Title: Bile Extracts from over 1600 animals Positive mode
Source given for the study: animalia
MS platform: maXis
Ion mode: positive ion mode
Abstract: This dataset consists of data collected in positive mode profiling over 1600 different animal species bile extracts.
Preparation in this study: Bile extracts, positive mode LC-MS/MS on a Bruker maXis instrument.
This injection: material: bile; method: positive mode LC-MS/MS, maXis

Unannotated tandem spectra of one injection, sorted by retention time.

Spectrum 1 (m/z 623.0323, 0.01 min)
- 289.943; 7
- 331.955; 15
- 351.959; 10
- 393.968; 23
- 413.978; 15
- 415.973; 16
- 455.990; 23
- 457.985; 7
- 475.993; 22
- 477.988; 39
- 540.008; 100
- 541.007; 13
- 558.017; 32
- 623.032; 95

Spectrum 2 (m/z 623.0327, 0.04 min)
- 289.942; 8
- 331.954; 10
- 351.963; 7
- 393.973; 22
- 413.979; 15
- 415.974; 15
- 455.985; 21
- 457.984; 8
- 475.993; 27
- 477.988; 37
- 540.005; 100
- 541.010; 12
- 558.016; 31
- 623.031; 88

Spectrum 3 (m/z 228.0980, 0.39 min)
- 112.051; 100
- 112.079; 12
- 113.052; 8
- 114.090; 9
- 125.064; 10
- 128.069; 12
- 153.063; 18
- 165.080; 8
- 183.153; 14
- 184.152; 10
- 185.095; 9
- 195.078; 9
- 197.090; 9
- 209.128; 14

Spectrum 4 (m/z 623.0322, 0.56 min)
- 269.937; 7
- 289.939; 7
- 331.954; 10
- 351.958; 11
- 393.970; 22
- 413.976; 15
- 415.972; 16
- 455.985; 21
- 475.996; 27
- 477.989; 45
- 540.005; 98
- 541.009; 15
- 558.018; 30
- 623.032; 100

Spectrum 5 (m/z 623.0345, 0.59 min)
- 287.944; 6
- 331.951; 9
- 351.960; 7
- 393.965; 23
- 413.974; 13
- 415.969; 12
- 455.984; 16
- 457.987; 9
- 475.991; 26
- 477.988; 45
- 540.007; 100
- 541.011; 11
- 558.016; 29
- 623.033; 80

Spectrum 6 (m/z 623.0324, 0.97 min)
- 269.935; 6
- 289.943; 8
- 331.954; 11
- 351.958; 11
- 393.971; 23
- 413.974; 14
- 415.974; 14
- 455.986; 19
- 475.992; 24
- 477.990; 40
- 540.005; 100
- 541.011; 11
- 558.019; 31
- 623.032; 86

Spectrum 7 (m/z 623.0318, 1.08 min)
- 289.941; 8
- 331.953; 10
- 351.960; 8
- 393.971; 18
- 413.978; 16
- 415.971; 14
- 455.989; 20
- 457.981; 6
- 475.992; 21
- 477.986; 37
- 540.006; 100
- 541.009; 8
- 558.017; 32
- 623.033; 80

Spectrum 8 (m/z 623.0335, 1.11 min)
- 289.941; 7
- 331.956; 13
- 351.959; 11
- 393.971; 25
- 413.971; 13
- 415.970; 15
- 455.987; 18
- 457.986; 7
- 475.994; 22
- 477.989; 38
- 540.006; 100
- 541.007; 11
- 558.018; 34
- 623.032; 83

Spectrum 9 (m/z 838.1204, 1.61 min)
- 144.082; 23
- 215.091; 6
- 217.096; 35
- 218.100; 7
- 289.112; 4
- 299.068; 5
- 355.036; 4
- 355.074; 6
- 357.071; 8
- 477.993; 6
- 540.010; 6
- 558.004; 4
- 622.034; 100
- 623.020; 19

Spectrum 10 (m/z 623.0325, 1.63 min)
- 289.943; 9
- 331.957; 12
- 351.962; 12
- 393.969; 27
- 413.975; 15
- 415.972; 17
- 455.988; 25
- 457.985; 8
- 475.994; 24
- 477.989; 44
- 540.005; 100
- 541.010; 13
- 558.015; 42
- 623.032; 98

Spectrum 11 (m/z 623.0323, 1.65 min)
- 289.943; 7
- 331.954; 15
- 351.955; 7
- 393.971; 24
- 413.977; 18
- 415.973; 14
- 455.986; 21
- 457.982; 7
- 475.992; 22
- 477.991; 42
- 540.006; 100
- 541.011; 14
- 558.015; 36
- 623.032; 92

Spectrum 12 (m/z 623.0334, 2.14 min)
- 289.942; 10
- 331.953; 10
- 351.963; 8
- 393.971; 25
- 413.974; 13
- 415.971; 17
- 455.988; 22
- 457.981; 8
- 475.993; 22
- 477.991; 37
- 540.007; 100
- 541.008; 10
- 558.015; 34
- 623.031; 89

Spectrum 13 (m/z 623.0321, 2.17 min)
- 289.940; 10
- 331.953; 14
- 351.958; 11
- 393.971; 26
- 413.975; 15
- 415.968; 14
- 455.989; 21
- 457.986; 7
- 475.994; 26
- 477.989; 35
- 540.005; 100
- 541.007; 10
- 558.017; 31
- 623.032; 80

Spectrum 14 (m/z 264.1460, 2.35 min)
- 103.054; 10
- 116.065; 13
- 120.082; 100
- 121.085; 13
- 124.103; 5
- 137.073; 8
- 141.111; 5
- 158.092; 6
- 192.086; 6
- 203.132; 6
- 207.016; 7
- 220.033; 5
- 248.178; 5
- 249.061; 5

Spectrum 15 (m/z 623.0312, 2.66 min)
- 289.944; 7
- 331.951; 12
- 351.958; 11
- 393.970; 24
- 413.981; 15
- 415.972; 15
- 455.988; 23
- 457.982; 7
- 475.990; 21
- 477.988; 36
- 540.005; 100
- 541.008; 12
- 558.018; 33
- 623.033; 90

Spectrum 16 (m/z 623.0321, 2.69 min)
- 289.944; 7
- 331.954; 13
- 351.958; 9
- 393.971; 21
- 413.978; 12
- 415.970; 16
- 455.984; 21
- 475.994; 23
- 477.988; 33
- 478.987; 8
- 540.004; 100
- 541.006; 11
- 558.017; 35
- 623.033; 97

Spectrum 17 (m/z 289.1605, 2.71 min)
- 121.050; 9
- 165.044; 7
- 168.021; 7
- 180.915; 7
- 186.101; 9
- 211.092; 7
- 216.118; 8
- 217.090; 10
- 231.120; 10
- 233.062; 7
- 235.058; 7
- 243.113; 15
- 244.104; 7
- 289.161; 100

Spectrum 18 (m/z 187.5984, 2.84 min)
- 118.061; 47
- 163.066; 90
- 164.068; 63
- 165.147; 55
- 172.060; 54
- 175.071; 100
- 181.085; 95

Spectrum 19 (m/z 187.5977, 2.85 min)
- 98.097; 42
- 113.058; 26
- 127.026; 27
- 136.058; 63
- 137.063; 31
- 141.104; 32
- 143.050; 29
- 148.057; 64
- 154.051; 35
- 161.069; 27
- 163.056; 100
- 182.104; 25
- 185.072; 28
- 186.084; 26

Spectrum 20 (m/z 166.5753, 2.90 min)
- 121.067; 24
- 121.092; 37
- 135.081; 24
- 136.056; 75
- 136.099; 24
- 148.060; 48
- 155.058; 40
- 161.007; 29
- 163.063; 100

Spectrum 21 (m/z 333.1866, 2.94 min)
- 191.065; 12
- 203.059; 19
- 204.068; 19
- 205.075; 15
- 231.062; 21
- 231.093; 20
- 245.108; 87
- 246.104; 15
- 268.146; 10
- 288.150; 59
- 289.151; 9
- 314.135; 12
- 331.185; 23
- 333.186; 100

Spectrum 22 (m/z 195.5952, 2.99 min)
- 107.008; 12
- 110.086; 8
- 120.084; 10
- 135.045; 34
- 137.003; 11
- 138.052; 16
- 138.099; 10
- 142.083; 10
- 147.066; 10
- 163.104; 9
- 164.080; 12
- 173.077; 100
- 189.091; 10

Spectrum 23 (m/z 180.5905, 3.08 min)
- 121.028; 17
- 133.032; 12
- 135.046; 20
- 149.024; 100
- 150.023; 7
- 163.038; 77
- 164.044; 8
- 167.029; 4

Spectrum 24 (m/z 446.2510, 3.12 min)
- 164.075; 6
- 175.111; 3
- 194.114; 3
- 208.067; 3
- 211.031; 3
- 212.096; 4
- 225.100; 6
- 229.038; 11
- 253.089; 3
- 329.056; 3
- 329.076; 4
- 400.251; 12
- 444.238; 3
- 446.252; 100

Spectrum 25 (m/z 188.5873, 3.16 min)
- 136.992; 20
- 142.163; 37
- 144.000; 20
- 144.042; 71
- 151.029; 18
- 157.086; 34
- 160.995; 20
- 164.066; 19
- 166.995; 28
- 167.056; 27
- 169.035; 100
- 173.052; 38
- 173.076; 58
- 174.068; 21

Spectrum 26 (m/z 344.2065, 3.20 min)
- 119.072; 42
- 120.082; 27
- 130.089; 30
- 134.062; 33
- 144.073; 29
- 152.070; 37
- 169.104; 29
- 183.100; 28
- 199.148; 31
- 209.065; 28
- 215.045; 29
- 217.138; 31
- 239.131; 100
- 249.159; 32

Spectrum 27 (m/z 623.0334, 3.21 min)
- 289.945; 10
- 331.950; 12
- 351.958; 10
- 393.972; 24
- 413.981; 13
- 415.975; 16
- 455.988; 18
- 457.987; 7
- 475.993; 26
- 477.989; 35
- 540.005; 100
- 541.010; 13
- 558.016; 32
- 623.032; 90

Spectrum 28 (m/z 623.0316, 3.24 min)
- 289.945; 9
- 331.952; 14
- 351.961; 8
- 393.969; 24
- 413.975; 16
- 415.972; 18
- 455.985; 18
- 475.991; 24
- 477.986; 40
- 478.987; 7
- 540.005; 100
- 541.008; 11
- 558.018; 38
- 623.032; 90

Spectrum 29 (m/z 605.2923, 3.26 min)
- 102.056; 25
- 120.079; 27
- 132.080; 20
- 132.100; 17
- 161.108; 26
- 187.074; 29
- 189.103; 19
- 217.099; 100
- 256.094; 35
- 258.107; 33
- 274.118; 82
- 327.134; 14
- 375.165; 27
- 403.164; 61

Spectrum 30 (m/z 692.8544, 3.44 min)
- 198.125; 100
- 201.119; 15
- 213.127; 12
- 226.119; 44
- 241.118; 12
- 259.091; 16
- 341.128; 14
- 341.143; 15
- 345.223; 13
- 355.161; 19
- 356.151; 15
- 423.235; 13
- 484.195; 27
- 559.351; 13
